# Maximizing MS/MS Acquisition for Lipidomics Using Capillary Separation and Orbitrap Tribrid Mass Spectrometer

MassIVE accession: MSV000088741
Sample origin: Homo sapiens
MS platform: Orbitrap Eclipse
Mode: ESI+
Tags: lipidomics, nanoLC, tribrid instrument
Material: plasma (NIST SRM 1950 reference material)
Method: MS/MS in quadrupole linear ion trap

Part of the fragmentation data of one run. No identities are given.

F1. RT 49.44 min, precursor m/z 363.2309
| m/z | rel. int. |
|---|---|
| 149.028 | 100 |
| 56.978 | 64 |
| 250.955 | 15 |
| 195.100 | 5 |
| 88.084 | 5 |
| 123.089 | 5 |
| 345.262 | 5 |
| 194.776 | 4 |

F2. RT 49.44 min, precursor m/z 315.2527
| m/z | rel. int. |
|---|---|
| 204.092 | 100 |
| 101.971 | 88 |
| 56.951 | 79 |
| 139.097 | 71 |
| 140.096 | 65 |
| 216.063 | 60 |
| 54.923 | 50 |
| 71.011 | 46 |
| 225.264 | 44 |
| 91.069 | 44 |
| 95.032 | 38 |
| 228.191 | 36 |
| 259.982 | 36 |
| 203.009 | 34 |
| 121.105 | 30 |
| 81.052 | 29 |
| 123.031 | 28 |
| 226.080 | 27 |
| 227.092 | 26 |
| 97.052 | 26 |
| 99.038 | 24 |
| 281.286 | 24 |
| 149.068 | 22 |
| 69.020 | 21 |
| 72.052 | 19 |
| 150.107 | 18 |
| 93.038 | 17 |
| 122.074 | 16 |

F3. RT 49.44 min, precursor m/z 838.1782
| m/z | rel. int. |
|---|---|
| 552.961 | 100 |
| 184.157 | 86 |
| 553.394 | 81 |
| 584.750 | 66 |
| 343.256 | 44 |
| 528.849 | 41 |
| 227.222 | 41 |
| 400.879 | 41 |
| 441.882 | 40 |
| 193.110 | 40 |
| 585.093 | 38 |
| 557.983 | 37 |
| 562.467 | 37 |
| 468.944 | 34 |
| 593.527 | 29 |
| 362.118 | 28 |
| 451.893 | 27 |
| 587.462 | 27 |
| 166.996 | 26 |
| 426.999 | 26 |
| 526.022 | 26 |
| 616.867 | 26 |
| 622.460 | 24 |
| 581.106 | 22 |
| 146.940 | 21 |
| 597.978 | 21 |
| 615.562 | 21 |
| 394.787 | 20 |

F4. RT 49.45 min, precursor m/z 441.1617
| m/z | rel. int. |
|---|---|
| 99.056 | 100 |
| 352.113 | 41 |
| 398.761 | 5 |

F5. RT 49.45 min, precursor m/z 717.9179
| m/z | rel. int. |
|---|---|
| 428.790 | 100 |
| 608.019 | 89 |
| 386.682 | 87 |
| 512.938 | 83 |
| 470.851 | 81 |
| 523.942 | 65 |
| 565.952 | 57 |
| 516.765 | 54 |
| 356.693 | 51 |
| 495.703 | 42 |
| 581.030 | 42 |
| 486.010 | 37 |
| 523.526 | 36 |
| 443.969 | 33 |
| 538.698 | 33 |
| 593.892 | 31 |
| 401.697 | 31 |
| 358.965 | 25 |
| 484.922 | 24 |
| 442.818 | 24 |
| 527.735 | 23 |
| 427.684 | 23 |
| 517.695 | 22 |
| 426.685 | 22 |
| 511.873 | 20 |
| 469.749 | 19 |
| 544.935 | 19 |
| 566.939 | 19 |

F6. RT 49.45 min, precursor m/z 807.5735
| m/z | rel. int. |
|---|---|
| 184.049 | 100 |
| 185.025 | 15 |
| 624.547 | 10 |
| 748.529 | 6 |
| 86.040 | 5 |
| 146.916 | 4 |

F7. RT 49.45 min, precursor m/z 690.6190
| m/z | rel. int. |
|---|---|
| 369.245 | 100 |
| 183.910 | 13 |
| 135.080 | 11 |
| 147.077 | 10 |
| 287.097 | 9 |
| 161.033 | 9 |
| 592.494 | 9 |
| 121.045 | 7 |
| 257.204 | 7 |
| 83.022 | 6 |
| 233.232 | 6 |
| 243.259 | 6 |
| 672.714 | 5 |
| 529.249 | 5 |
| 122.978 | 5 |
| 422.772 | 4 |
| 215.084 | 4 |

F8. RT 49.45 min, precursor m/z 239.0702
| m/z | rel. int. |
|---|---|
| 221.064 | 100 |
| 102.027 | 83 |
| 91.121 | 57 |
| 73.020 | 46 |
| 89.116 | 35 |
| 105.025 | 31 |
| 56.989 | 27 |
| 123.035 | 22 |
| 133.065 | 20 |
| 95.015 | 17 |
| 109.098 | 15 |
| 197.162 | 14 |
| 59.019 | 14 |
| 83.105 | 13 |
| 80.994 | 12 |
| 126.968 | 10 |
| 137.007 | 10 |
| 119.075 | 9 |
| 70.958 | 8 |
| 68.923 | 8 |
| 166.983 | 8 |
| 169.206 | 8 |
| 99.039 | 7 |
| 84.990 | 7 |
| 42.947 | 7 |
| 106.947 | 7 |
| 54.943 | 7 |
| 121.941 | 6 |

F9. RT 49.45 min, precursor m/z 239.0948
| m/z | rel. int. |
|---|---|
| 222.085 | 100 |
| 102.140 | 29 |
| 195.093 | 26 |
| 91.060 | 26 |
| 103.091 | 24 |
| 91.977 | 21 |
| 57.006 | 21 |
| 72.946 | 20 |
| 149.154 | 17 |
| 89.104 | 15 |
| 212.042 | 15 |
| 205.096 | 14 |
| 59.027 | 13 |
| 74.029 | 13 |
| 198.057 | 13 |
| 95.958 | 13 |
| 95.044 | 12 |
| 187.036 | 12 |
| 67.009 | 11 |
| 194.215 | 11 |
| 87.977 | 11 |
| 110.070 | 11 |
| 158.106 | 11 |
| 155.923 | 10 |
| 151.953 | 10 |
| 112.084 | 9 |
| 120.024 | 9 |
| 121.028 | 9 |

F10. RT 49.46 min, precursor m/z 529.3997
| m/z | rel. int. |
|---|---|
| 102.111 | 100 |
| 529.394 | 34 |
| 184.078 | 33 |
| 103.078 | 22 |
| 511.481 | 6 |
| 411.115 | 4 |

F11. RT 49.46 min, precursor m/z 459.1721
| m/z | rel. int. |
|---|---|
| 239.123 | 100 |
| 300.033 | 95 |
| 148.973 | 89 |
| 225.006 | 87 |
| 299.128 | 80 |
| 240.177 | 58 |
| 167.144 | 53 |
| 225.984 | 40 |
| 222.024 | 38 |
| 220.914 | 31 |
| 158.900 | 27 |
| 168.038 | 26 |
| 73.027 | 26 |
| 91.015 | 26 |
| 150.011 | 25 |
| 296.033 | 24 |
| 102.116 | 21 |
| 221.224 | 20 |
| 370.017 | 14 |
| 227.039 | 13 |
| 383.190 | 13 |
| 227.797 | 12 |
| 295.029 | 12 |
| 313.022 | 10 |
| 281.030 | 10 |
| 74.034 | 9 |
| 400.123 | 8 |
| 356.004 | 8 |

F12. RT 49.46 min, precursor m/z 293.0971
| m/z | rel. int. |
|---|---|
| 101.032 | 100 |
| 122.963 | 93 |
| 58.914 | 20 |
| 149.006 | 16 |
| 56.999 | 16 |
| 109.064 | 10 |
| 135.129 | 8 |
| 94.923 | 8 |
| 233.017 | 7 |
| 275.240 | 7 |
| 121.108 | 6 |
| 197.093 | 6 |
| 71.078 | 6 |
| 80.974 | 6 |
| 137.035 | 6 |
| 177.191 | 5 |
| 151.055 | 5 |
| 96.964 | 5 |

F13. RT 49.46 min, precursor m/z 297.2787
| m/z | rel. int. |
|---|---|
| 227.048 | 100 |
| 224.959 | 59 |
| 81.014 | 35 |
| 73.048 | 27 |
| 91.077 | 27 |
| 56.961 | 26 |
| 226.020 | 23 |
| 68.971 | 16 |
| 229.202 | 12 |
| 282.918 | 11 |
| 83.042 | 9 |
| 97.025 | 9 |
| 71.027 | 9 |
| 281.226 | 8 |
| 92.965 | 7 |
| 74.958 | 7 |
| 228.809 | 7 |
| 79.031 | 7 |
| 95.025 | 6 |
| 109.092 | 6 |
| 209.103 | 5 |
| 111.108 | 5 |
| 123.145 | 4 |
| 266.815 | 4 |
| 283.330 | 4 |
| 58.952 | 4 |
| 155.989 | 4 |
| 280.866 | 4 |

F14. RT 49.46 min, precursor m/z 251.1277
| m/z | rel. int. |
|---|---|
| 58.914 | 100 |
| 148.906 | 23 |
| 98.940 | 22 |
| 57.014 | 13 |
| 95.014 | 12 |
| 153.013 | 11 |
| 233.015 | 9 |
| 120.090 | 8 |
| 162.953 | 5 |
| 117.009 | 4 |

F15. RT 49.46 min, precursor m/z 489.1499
| m/z | rel. int. |
|---|---|
| 419.081 | 100 |
| 400.879 | 49 |
| 104.995 | 44 |
| 404.854 | 33 |
| 123.026 | 26 |
| 410.870 | 22 |
| 393.266 | 20 |
| 226.209 | 19 |
| 418.658 | 17 |
| 358.803 | 16 |
| 401.273 | 16 |
| 148.886 | 15 |
| 73.063 | 14 |
| 447.468 | 14 |
| 119.009 | 14 |
| 231.974 | 13 |
| 121.105 | 12 |
| 433.241 | 12 |
| 240.875 | 12 |
| 88.096 | 11 |
| 377.053 | 11 |
| 385.137 | 10 |
| 427.026 | 10 |
| 429.006 | 9 |
| 372.161 | 9 |
| 142.099 | 8 |
| 167.062 | 8 |
| 196.964 | 8 |

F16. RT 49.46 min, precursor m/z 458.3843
| m/z | rel. int. |
|---|---|
| 88.004 | 100 |
| 203.038 | 74 |
| 181.164 | 55 |
| 127.060 | 47 |
| 199.093 | 44 |
| 308.204 | 34 |
| 441.144 | 27 |
| 145.157 | 26 |
| 217.238 | 26 |
| 185.203 | 26 |
| 108.972 | 26 |
| 405.334 | 24 |
| 420.288 | 20 |
| 128.879 | 19 |
| 262.231 | 18 |
| 289.239 | 16 |
| 138.970 | 16 |
| 374.826 | 15 |
| 386.915 | 14 |
| 416.425 | 14 |
| 171.063 | 14 |
| 395.425 | 14 |
| 391.112 | 14 |
| 252.031 | 13 |
| 412.308 | 13 |
| 362.240 | 11 |
| 85.117 | 11 |
| 120.873 | 11 |

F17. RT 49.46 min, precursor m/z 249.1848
| m/z | rel. int. |
|---|---|
| 104.938 | 100 |
| 101.055 | 83 |
| 231.990 | 70 |
| 119.119 | 64 |
| 80.980 | 57 |
| 87.028 | 55 |
| 204.124 | 42 |
| 58.891 | 40 |
| 88.000 | 40 |
| 194.154 | 31 |
| 162.124 | 31 |
| 86.047 | 27 |
| 160.999 | 27 |
| 221.907 | 22 |
| 84.046 | 22 |
| 57.944 | 21 |
| 123.062 | 19 |
| 180.082 | 17 |
| 138.098 | 16 |
| 94.860 | 16 |
| 214.166 | 15 |
| 71.009 | 14 |
| 189.922 | 14 |
| 206.931 | 14 |
| 193.847 | 14 |
| 99.056 | 13 |
| 90.979 | 13 |
| 54.996 | 12 |

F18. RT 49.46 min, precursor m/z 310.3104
| m/z | rel. int. |
|---|---|
| 101.078 | 100 |
| 58.985 | 55 |
| 56.929 | 40 |
| 68.965 | 15 |
| 83.059 | 15 |
| 97.122 | 15 |
| 60.035 | 12 |
| 95.123 | 10 |
| 109.074 | 9 |
| 250.095 | 9 |
| 70.952 | 8 |
| 102.109 | 8 |
| 207.043 | 8 |
| 292.082 | 6 |
| 167.127 | 6 |
| 149.025 | 6 |
| 96.022 | 6 |
| 85.044 | 6 |
| 181.115 | 6 |
| 88.079 | 5 |
| 57.977 | 5 |
| 281.984 | 5 |
| 80.965 | 5 |
| 117.130 | 5 |
| 148.085 | 5 |
| 214.142 | 5 |
| 114.076 | 4 |
| 282.322 | 4 |

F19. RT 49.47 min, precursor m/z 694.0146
| m/z | rel. int. |
|---|---|
| 552.010 | 100 |
| 425.895 | 31 |
| 510.042 | 31 |
| 524.865 | 25 |
| 467.853 | 23 |
| 383.814 | 14 |
| 482.831 | 14 |
| 439.705 | 13 |
| 584.010 | 12 |
| 525.247 | 12 |
| 467.496 | 9 |
| 587.861 | 8 |
| 508.981 | 8 |
| 552.572 | 8 |
| 397.790 | 7 |
| 496.939 | 7 |
| 510.677 | 7 |
| 481.842 | 7 |
| 634.029 | 7 |
| 398.877 | 7 |
| 583.706 | 7 |
| 399.751 | 6 |
| 440.225 | 6 |
| 427.092 | 6 |
| 556.795 | 6 |
| 356.100 | 6 |
| 384.149 | 6 |
| 513.715 | 5 |

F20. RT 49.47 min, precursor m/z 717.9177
| m/z | rel. int. |
|---|---|
| 566.992 | 100 |
| 427.742 | 87 |
| 659.758 | 83 |
| 88.075 | 77 |
| 496.880 | 69 |
| 608.959 | 68 |
| 581.852 | 66 |
| 513.884 | 65 |
| 524.696 | 64 |
| 428.726 | 64 |
| 369.163 | 58 |
| 183.888 | 55 |
| 500.014 | 50 |
| 386.941 | 45 |
| 552.949 | 43 |
| 473.573 | 42 |
| 426.273 | 41 |
| 567.923 | 39 |
| 486.915 | 37 |
| 385.827 | 37 |
| 429.988 | 35 |
| 545.917 | 34 |
| 401.816 | 34 |
| 496.506 | 34 |
| 560.220 | 34 |
| 471.784 | 33 |
| 467.964 | 33 |
| 658.755 | 32 |

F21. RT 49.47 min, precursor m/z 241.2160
| m/z | rel. int. |
|---|---|
| 223.086 | 100 |
| 69.000 | 99 |
| 102.071 | 76 |
| 82.964 | 67 |
| 111.051 | 66 |
| 54.898 | 64 |
| 95.054 | 62 |
| 96.915 | 51 |
| 109.055 | 51 |
| 114.087 | 50 |
| 100.117 | 48 |
| 121.138 | 47 |
| 85.053 | 41 |
| 104.983 | 41 |
| 71.015 | 39 |
| 156.997 | 36 |
| 180.883 | 35 |
| 93.038 | 35 |
| 149.176 | 31 |
| 185.060 | 29 |
| 195.055 | 28 |
| 213.215 | 27 |
| 124.978 | 26 |
| 90.972 | 25 |
| 158.994 | 24 |
| 167.135 | 22 |
| 152.996 | 22 |
| 66.994 | 21 |

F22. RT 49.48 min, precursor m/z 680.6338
| m/z | rel. int. |
|---|---|
| 607.436 | 100 |
| 551.402 | 73 |
| 663.384 | 66 |
| 495.418 | 45 |
| 312.249 | 35 |
| 556.882 | 35 |
| 514.942 | 24 |
| 662.690 | 20 |
| 529.907 | 17 |
| 608.431 | 16 |
| 662.388 | 16 |
| 428.881 | 14 |
| 411.170 | 13 |
| 550.881 | 13 |
| 588.872 | 12 |
| 247.150 | 11 |
| 184.076 | 11 |
| 528.777 | 11 |
| 472.772 | 10 |
| 605.719 | 10 |
| 388.947 | 9 |
| 588.565 | 8 |
| 536.320 | 7 |
| 418.373 | 7 |
| 177.111 | 7 |
| 473.234 | 7 |
| 453.275 | 7 |
| 210.113 | 7 |

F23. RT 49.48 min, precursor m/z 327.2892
| m/z | rel. int. |
|---|---|
| 98.925 | 100 |
| 232.972 | 44 |
| 153.039 | 22 |
| 251.061 | 17 |
| 56.961 | 14 |
| 215.061 | 14 |
| 174.819 | 13 |
| 229.109 | 11 |
| 228.069 | 10 |
| 152.002 | 8 |
| 95.026 | 8 |
| 136.899 | 7 |
| 59.000 | 7 |
| 309.181 | 7 |
| 70.960 | 6 |
| 67.032 | 6 |
| 123.048 | 6 |
| 88.079 | 5 |
| 171.022 | 5 |
| 104.966 | 5 |
| 164.857 | 4 |
| 257.304 | 4 |

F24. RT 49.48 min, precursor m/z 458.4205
| m/z | rel. int. |
|---|---|
| 88.012 | 100 |
| 308.300 | 49 |
| 127.168 | 48 |
| 203.159 | 43 |
| 209.120 | 25 |
| 181.084 | 18 |
| 121.057 | 17 |
| 199.076 | 16 |
| 356.994 | 13 |
| 357.754 | 13 |
| 358.792 | 11 |
| 441.404 | 9 |
| 294.282 | 8 |
| 415.833 | 8 |
| 311.365 | 7 |
| 422.737 | 7 |
| 74.096 | 7 |
| 408.010 | 6 |
| 194.090 | 6 |
| 352.230 | 6 |
| 110.898 | 6 |
| 59.960 | 6 |
| 161.166 | 6 |
| 432.526 | 6 |
| 191.061 | 6 |
| 86.989 | 5 |
| 76.060 | 5 |
| 195.203 | 5 |

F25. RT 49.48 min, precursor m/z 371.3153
| m/z | rel. int. |
|---|---|
| 287.121 | 100 |
| 73.018 | 76 |
| 91.045 | 67 |
| 357.126 | 46 |
| 284.916 | 37 |
| 359.661 | 27 |
| 355.120 | 26 |
| 74.998 | 21 |
| 111.097 | 18 |
| 303.030 | 17 |
| 92.934 | 17 |
| 130.072 | 16 |
| 129.062 | 16 |
| 286.016 | 15 |
| 74.035 | 14 |
| 360.095 | 14 |
| 301.211 | 13 |
| 131.081 | 11 |
| 100.989 | 11 |
| 147.106 | 11 |
| 57.004 | 10 |
| 169.069 | 9 |
| 113.052 | 9 |
| 112.142 | 9 |
| 148.055 | 8 |
| 298.933 | 8 |
| 87.987 | 7 |
| 186.967 | 7 |

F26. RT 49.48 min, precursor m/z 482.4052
| m/z | rel. int. |
|---|---|
| 89.055 | 100 |
| 132.994 | 91 |
| 370.683 | 83 |
| 102.107 | 77 |
| 398.757 | 67 |
| 283.134 | 65 |
| 88.070 | 59 |
| 71.056 | 49 |
| 398.376 | 36 |
| 225.061 | 35 |
| 56.924 | 33 |
| 104.075 | 29 |
| 371.094 | 27 |
| 422.077 | 27 |
| 129.123 | 24 |
| 344.206 | 23 |
| 85.016 | 23 |
| 107.050 | 18 |
| 354.745 | 18 |
| 300.916 | 18 |
| 103.027 | 16 |
| 353.974 | 16 |
| 125.093 | 16 |
| 224.071 | 16 |
| 354.434 | 15 |
| 205.093 | 15 |
| 74.035 | 15 |
| 366.112 | 15 |

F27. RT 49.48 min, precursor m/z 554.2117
| m/z | rel. int. |
|---|---|
| 385.688 | 100 |
| 427.805 | 76 |
| 469.832 | 49 |
| 384.812 | 44 |
| 356.844 | 18 |
| 426.683 | 17 |
| 102.105 | 15 |
| 511.774 | 14 |
| 357.835 | 11 |
| 241.105 | 11 |
| 512.120 | 11 |
| 355.254 | 9 |
| 240.028 | 9 |
| 222.885 | 8 |
| 371.230 | 7 |
| 469.124 | 7 |
| 226.964 | 7 |
| 358.210 | 6 |
| 239.078 | 6 |
| 243.077 | 5 |
| 300.949 | 5 |
| 453.356 | 5 |
| 386.260 | 5 |
| 223.228 | 5 |
| 224.944 | 5 |
| 149.015 | 4 |
| 427.071 | 4 |
| 221.971 | 4 |

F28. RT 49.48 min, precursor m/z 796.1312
| m/z | rel. int. |
|---|---|
| 102.125 | 100 |
| 739.141 | 20 |
| 555.921 | 18 |
| 103.093 | 17 |
| 556.306 | 16 |
| 618.812 | 14 |
| 527.696 | 12 |
| 445.882 | 11 |
| 763.950 | 11 |
| 677.307 | 10 |
| 672.016 | 9 |
| 587.981 | 8 |
| 387.099 | 8 |
| 387.674 | 8 |
| 554.930 | 8 |
| 94.973 | 8 |
| 184.141 | 8 |
| 515.255 | 8 |
| 748.887 | 7 |
| 484.073 | 7 |
| 655.147 | 7 |
| 529.077 | 7 |
| 221.088 | 7 |
| 785.595 | 7 |
| 360.091 | 6 |
| 692.944 | 6 |
| 183.803 | 6 |
| 568.931 | 6 |

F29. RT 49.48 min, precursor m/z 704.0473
| m/z | rel. int. |
|---|---|
| 552.859 | 100 |
| 184.132 | 67 |
| 468.674 | 50 |
| 426.988 | 35 |
| 426.652 | 34 |
| 619.871 | 33 |
| 510.823 | 25 |
| 526.036 | 23 |
| 537.661 | 20 |
| 593.827 | 19 |
| 441.936 | 14 |
| 202.074 | 14 |
| 495.755 | 14 |
| 511.165 | 14 |
| 538.786 | 13 |
| 469.197 | 13 |
| 347.831 | 13 |
| 620.855 | 13 |
| 398.994 | 12 |
| 491.140 | 12 |
| 551.051 | 12 |
| 597.598 | 12 |
| 510.009 | 12 |
| 682.517 | 12 |
| 85.017 | 11 |
| 552.030 | 11 |
| 539.215 | 11 |
| 411.670 | 11 |

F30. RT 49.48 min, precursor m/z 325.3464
| m/z | rel. int. |
|---|---|
| 57.009 | 100 |
| 69.024 | 46 |
| 54.940 | 40 |
| 307.319 | 36 |
| 83.073 | 31 |
| 127.137 | 30 |
| 66.940 | 29 |
| 84.110 | 24 |
| 208.996 | 22 |
| 94.981 | 22 |
| 110.979 | 21 |
| 265.209 | 20 |
| 121.055 | 18 |
| 203.022 | 16 |
| 135.007 | 15 |
| 194.848 | 14 |
| 240.908 | 13 |
| 88.076 | 13 |
| 283.013 | 13 |
| 211.146 | 12 |
| 292.899 | 12 |
| 137.144 | 11 |
| 100.938 | 11 |
| 237.217 | 10 |
| 221.050 | 10 |
| 177.141 | 10 |
| 222.994 | 10 |
| 251.775 | 9 |

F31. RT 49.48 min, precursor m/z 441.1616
| m/z | rel. int. |
|---|---|
| 88.011 | 100 |
| 99.086 | 75 |
| 371.761 | 63 |
| 353.125 | 32 |
| 357.946 | 30 |
| 100.011 | 28 |
| 58.947 | 28 |
| 56.901 | 11 |
| 117.141 | 9 |
| 352.278 | 8 |
| 356.293 | 7 |
| 74.017 | 7 |
| 355.710 | 7 |
| 175.198 | 6 |
| 201.996 | 6 |
| 407.025 | 6 |
| 351.913 | 6 |
| 59.945 | 5 |
| 251.136 | 5 |
| 399.979 | 5 |
| 336.131 | 5 |
| 158.994 | 5 |
| 71.033 | 5 |
| 216.266 | 5 |
| 81.091 | 4 |
| 239.055 | 4 |
| 358.385 | 4 |
| 254.147 | 4 |

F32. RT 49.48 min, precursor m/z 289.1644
| m/z | rel. int. |
|---|---|
| 99.090 | 100 |
| 271.222 | 43 |
| 120.980 | 30 |
| 56.974 | 24 |
| 229.012 | 19 |
| 243.154 | 15 |
| 88.000 | 14 |
| 108.975 | 14 |
| 123.124 | 13 |
| 107.091 | 13 |
| 72.954 | 12 |
| 133.081 | 12 |
| 58.890 | 11 |
| 174.047 | 10 |
| 189.037 | 9 |
| 44.937 | 9 |
| 97.092 | 8 |
| 95.007 | 8 |
| 145.082 | 8 |
| 160.860 | 8 |
| 175.136 | 7 |
| 146.901 | 7 |
| 224.850 | 7 |
| 233.194 | 7 |
| 71.055 | 7 |
| 230.911 | 6 |
| 177.005 | 6 |
| 149.021 | 5 |

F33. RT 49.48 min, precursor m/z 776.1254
| m/z | rel. int. |
|---|---|
| 512.985 | 100 |
| 718.046 | 55 |
| 470.824 | 54 |
| 580.933 | 43 |
| 544.854 | 40 |
| 516.850 | 37 |
| 102.101 | 27 |
| 485.842 | 25 |
| 608.021 | 23 |
| 517.805 | 21 |
| 386.686 | 20 |
| 429.020 | 19 |
| 566.586 | 16 |
| 358.718 | 16 |
| 527.757 | 12 |
| 554.980 | 12 |
| 427.719 | 12 |
| 401.685 | 11 |
| 443.702 | 10 |
| 594.076 | 10 |
| 528.353 | 9 |
| 586.941 | 9 |
| 398.683 | 9 |
| 500.867 | 9 |
| 511.875 | 9 |
| 567.005 | 8 |
| 528.761 | 8 |
| 529.161 | 8 |

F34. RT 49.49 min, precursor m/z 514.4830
| m/z | rel. int. |
|---|---|
| 88.025 | 100 |
| 89.029 | 28 |
| 102.068 | 8 |

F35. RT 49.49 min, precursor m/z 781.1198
| m/z | rel. int. |
|---|---|
| 88.095 | 100 |
| 551.900 | 75 |
| 583.925 | 36 |
| 524.797 | 20 |
| 184.026 | 19 |
| 509.987 | 15 |
| 509.590 | 15 |
| 526.648 | 13 |
| 576.406 | 12 |
| 86.088 | 11 |
| 722.933 | 11 |
| 424.944 | 11 |
| 720.796 | 10 |
| 598.398 | 10 |
| 651.993 | 8 |
| 467.904 | 7 |
| 638.847 | 7 |
| 383.073 | 7 |
| 481.804 | 7 |
| 550.923 | 7 |
| 482.746 | 7 |
| 489.270 | 6 |
| 556.562 | 6 |
| 532.008 | 6 |
| 480.953 | 6 |
| 597.482 | 6 |
| 411.904 | 6 |
| 722.455 | 6 |

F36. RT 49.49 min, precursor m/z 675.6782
| m/z | rel. int. |
|---|---|
| 369.339 | 100 |
| 552.066 | 91 |
| 509.925 | 72 |
| 467.867 | 57 |
| 383.755 | 50 |
| 425.870 | 46 |
| 524.907 | 44 |
| 184.017 | 36 |
| 398.651 | 31 |
| 355.785 | 17 |
| 482.791 | 13 |
| 147.168 | 12 |
| 583.888 | 11 |
| 466.826 | 10 |
| 440.693 | 10 |
| 135.013 | 8 |
| 161.081 | 7 |
| 384.857 | 7 |
| 550.901 | 6 |
| 243.240 | 6 |
| 96.954 | 6 |
| 439.893 | 6 |
| 287.011 | 6 |
| 481.929 | 6 |
| 261.182 | 6 |
| 425.101 | 5 |
| 556.837 | 5 |
| 441.892 | 5 |

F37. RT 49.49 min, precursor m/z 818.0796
| m/z | rel. int. |
|---|---|
| 553.012 | 100 |
| 511.059 | 70 |
| 183.958 | 67 |
| 526.965 | 54 |
| 468.761 | 45 |
| 384.850 | 44 |
| 526.043 | 43 |
| 495.790 | 40 |
| 537.928 | 33 |
| 525.636 | 32 |
| 442.919 | 32 |
| 479.899 | 30 |
| 584.913 | 30 |
| 356.778 | 26 |
| 469.180 | 26 |
| 758.222 | 23 |
| 440.782 | 22 |
| 494.703 | 21 |
| 357.921 | 21 |
| 355.222 | 20 |
| 469.702 | 17 |
| 484.906 | 16 |
| 450.815 | 16 |
| 568.807 | 13 |
| 384.467 | 13 |
| 757.916 | 13 |
| 373.072 | 13 |
| 409.941 | 12 |

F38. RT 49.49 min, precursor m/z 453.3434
| m/z | rel. int. |
|---|---|
| 453.341 | 100 |
| 435.386 | 25 |
| 102.056 | 17 |
| 210.082 | 10 |
| 336.211 | 9 |
| 209.162 | 8 |
| 95.003 | 2 |
| 225.048 | 2 |
| 84.950 | 2 |
| 343.126 | 2 |
| 100.139 | 2 |
| 417.241 | 2 |
| 227.164 | 2 |
| 355.798 | 2 |
| 250.150 | 2 |
| 66.951 | 1 |
| 296.139 | 1 |
| 286.351 | 1 |
| 184.180 | 1 |
| 113.050 | 1 |
| 411.073 | 1 |
| 406.856 | 1 |
| 411.781 | 1 |
| 71.104 | 1 |
| 369.666 | 1 |
| 259.137 | 1 |
| 358.279 | 1 |
| 109.034 | 1 |

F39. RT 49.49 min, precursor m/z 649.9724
| m/z | rel. int. |
|---|---|
| 550.027 | 100 |
| 508.048 | 46 |
| 523.034 | 39 |
| 381.956 | 32 |
| 483.978 | 32 |
| 581.996 | 29 |
| 441.810 | 27 |
| 465.449 | 26 |
| 423.863 | 22 |
| 440.464 | 22 |
| 397.801 | 20 |
| 399.847 | 17 |
| 465.846 | 16 |
| 466.233 | 15 |
| 440.866 | 15 |
| 512.934 | 13 |
| 422.695 | 12 |
| 356.815 | 12 |
| 357.860 | 12 |
| 457.918 | 11 |
| 459.161 | 11 |
| 382.328 | 11 |
| 211.001 | 11 |
| 371.669 | 11 |
| 648.340 | 10 |
| 236.996 | 10 |
| 483.391 | 10 |
| 353.993 | 10 |

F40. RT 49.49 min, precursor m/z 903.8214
| m/z | rel. int. |
|---|---|
| 604.584 | 100 |
| 603.559 | 58 |
| 265.189 | 15 |
| 602.608 | 11 |
| 266.139 | 10 |
| 606.513 | 6 |
| 605.794 | 6 |
| 529.506 | 5 |
| 605.133 | 5 |
| 254.938 | 5 |
| 184.239 | 5 |
| 339.380 | 4 |

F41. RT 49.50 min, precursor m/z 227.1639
| m/z | rel. int. |
|---|---|
| 54.912 | 100 |
| 83.077 | 51 |
| 73.019 | 19 |
| 57.071 | 4 |

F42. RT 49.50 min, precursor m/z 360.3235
| m/z | rel. int. |
|---|---|
| 99.020 | 100 |
| 100.022 | 32 |
| 57.057 | 19 |
| 341.254 | 12 |
| 97.052 | 9 |
| 270.243 | 9 |
| 85.053 | 8 |
| 71.026 | 7 |
| 110.996 | 7 |
| 109.040 | 6 |
| 95.130 | 6 |
| 81.094 | 6 |
| 83.027 | 5 |
| 177.081 | 5 |
| 269.011 | 4 |
| 72.988 | 4 |
| 136.907 | 4 |

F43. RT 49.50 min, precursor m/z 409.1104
| m/z | rel. int. |
|---|---|
| 228.780 | 100 |
| 71.084 | 76 |
| 68.993 | 73 |
| 229.126 | 72 |
| 95.002 | 48 |
| 356.419 | 47 |
| 109.135 | 45 |
| 88.936 | 45 |
| 373.148 | 43 |
| 288.862 | 39 |
| 380.724 | 36 |
| 373.938 | 34 |
| 102.062 | 33 |
| 355.421 | 32 |
| 348.886 | 30 |
| 243.092 | 29 |
| 147.190 | 28 |
| 174.941 | 28 |
| 350.879 | 28 |
| 353.080 | 27 |
| 370.916 | 27 |
| 283.947 | 27 |
| 231.093 | 25 |
| 123.094 | 25 |
| 138.926 | 25 |
| 247.234 | 23 |
| 349.371 | 22 |
| 352.684 | 21 |

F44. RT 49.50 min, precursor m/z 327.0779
| m/z | rel. int. |
|---|---|
| 239.135 | 100 |
| 221.144 | 83 |
| 225.022 | 27 |
| 98.856 | 15 |
| 73.021 | 7 |
| 91.069 | 7 |
| 226.995 | 6 |
| 102.045 | 5 |

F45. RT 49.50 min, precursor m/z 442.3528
| m/z | rel. int. |
|---|---|
| 88.098 | 100 |
| 99.013 | 41 |
| 59.005 | 21 |
| 353.163 | 15 |
| 372.940 | 14 |
| 99.941 | 9 |
| 117.098 | 8 |
| 357.086 | 8 |
| 356.255 | 6 |
| 57.048 | 6 |
| 407.361 | 5 |
| 400.328 | 5 |
| 400.961 | 4 |
| 80.995 | 4 |
| 423.796 | 4 |
| 301.241 | 4 |
| 356.679 | 4 |

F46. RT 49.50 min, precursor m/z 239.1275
| m/z | rel. int. |
|---|---|
| 221.114 | 100 |
| 91.046 | 62 |
| 102.070 | 46 |
| 73.035 | 34 |
| 88.995 | 28 |
| 105.064 | 25 |
| 56.942 | 22 |
| 133.064 | 12 |
| 60.022 | 11 |
| 109.031 | 9 |
| 68.998 | 8 |
| 122.882 | 8 |
| 81.022 | 8 |
| 165.058 | 8 |
| 163.110 | 8 |
| 83.021 | 7 |
| 154.981 | 7 |
| 111.079 | 7 |
| 121.098 | 7 |
| 55.018 | 7 |
| 93.130 | 7 |
| 119.094 | 6 |
| 67.032 | 6 |
| 97.000 | 6 |
| 70.974 | 6 |
| 183.042 | 5 |
| 193.056 | 5 |
| 148.965 | 5 |

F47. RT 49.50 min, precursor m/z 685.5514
| m/z | rel. int. |
|---|---|
| 570.643 | 100 |
| 356.115 | 14 |
| 428.973 | 14 |
| 429.933 | 14 |
| 359.887 | 13 |
| 285.082 | 12 |
| 358.808 | 8 |
| 420.015 | 8 |
| 102.043 | 8 |
| 226.158 | 7 |
| 500.607 | 6 |
| 224.898 | 6 |
| 359.262 | 6 |
| 649.650 | 6 |
| 355.066 | 5 |
| 72.879 | 5 |
| 299.672 | 4 |
| 298.735 | 4 |
| 430.254 | 4 |

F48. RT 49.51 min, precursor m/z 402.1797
| m/z | rel. int. |
|---|---|
| 99.037 | 100 |
| 226.076 | 46 |
| 296.064 | 44 |
| 225.001 | 40 |
| 240.039 | 39 |
| 100.015 | 39 |
| 222.072 | 30 |
| 239.053 | 27 |
| 221.042 | 20 |
| 314.041 | 17 |
| 149.013 | 15 |
| 72.901 | 14 |
| 295.061 | 12 |
| 299.803 | 11 |
| 91.017 | 11 |
| 150.118 | 11 |
| 171.114 | 9 |
| 167.017 | 9 |
| 228.015 | 8 |
| 167.936 | 7 |
| 281.983 | 7 |
| 300.157 | 7 |
| 184.996 | 6 |
| 299.044 | 5 |
| 128.901 | 4 |
| 313.005 | 4 |
| 227.007 | 4 |
| 54.899 | 4 |

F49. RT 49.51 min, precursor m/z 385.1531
| m/z | rel. int. |
|---|---|
| 226.999 | 100 |
| 225.127 | 57 |
| 240.935 | 41 |
| 239.168 | 35 |
| 301.088 | 31 |
| 149.011 | 30 |
| 226.085 | 25 |
| 299.128 | 24 |
| 167.085 | 24 |
| 223.085 | 22 |
| 229.061 | 21 |
| 73.083 | 21 |
| 298.312 | 20 |
| 91.011 | 18 |
| 240.078 | 15 |
| 297.217 | 14 |
| 358.998 | 13 |
| 98.952 | 12 |
| 220.924 | 12 |
| 149.931 | 10 |
| 221.228 | 9 |
| 168.986 | 9 |
| 150.959 | 8 |
| 167.937 | 7 |
| 296.260 | 7 |
| 93.006 | 7 |
| 243.180 | 7 |
| 314.106 | 7 |

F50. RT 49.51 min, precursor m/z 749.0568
| m/z | rel. int. |
|---|---|
| 88.052 | 100 |
| 399.679 | 14 |
| 732.144 | 11 |
| 538.017 | 8 |
| 370.831 | 7 |
| 690.528 | 6 |
| 565.228 | 6 |
| 506.849 | 5 |
| 119.142 | 5 |
| 89.124 | 5 |
| 621.392 | 5 |
| 482.202 | 4 |

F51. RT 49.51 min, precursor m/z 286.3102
| m/z | rel. int. |
|---|---|
| 57.015 | 100 |
| 71.074 | 55 |
| 85.082 | 45 |
| 153.000 | 38 |
| 108.984 | 28 |
| 82.987 | 23 |
| 201.913 | 22 |
| 258.221 | 21 |
| 111.086 | 21 |
| 233.118 | 20 |
| 143.889 | 19 |
| 269.771 | 18 |
| 268.927 | 17 |
| 241.085 | 17 |
| 163.076 | 16 |
| 151.012 | 16 |
| 124.013 | 14 |
| 160.876 | 13 |
| 98.951 | 13 |
| 85.951 | 12 |
| 88.982 | 12 |
| 59.078 | 12 |
| 131.125 | 12 |
| 210.238 | 12 |
| 272.102 | 11 |
| 69.066 | 11 |
| 213.186 | 11 |
| 148.992 | 11 |
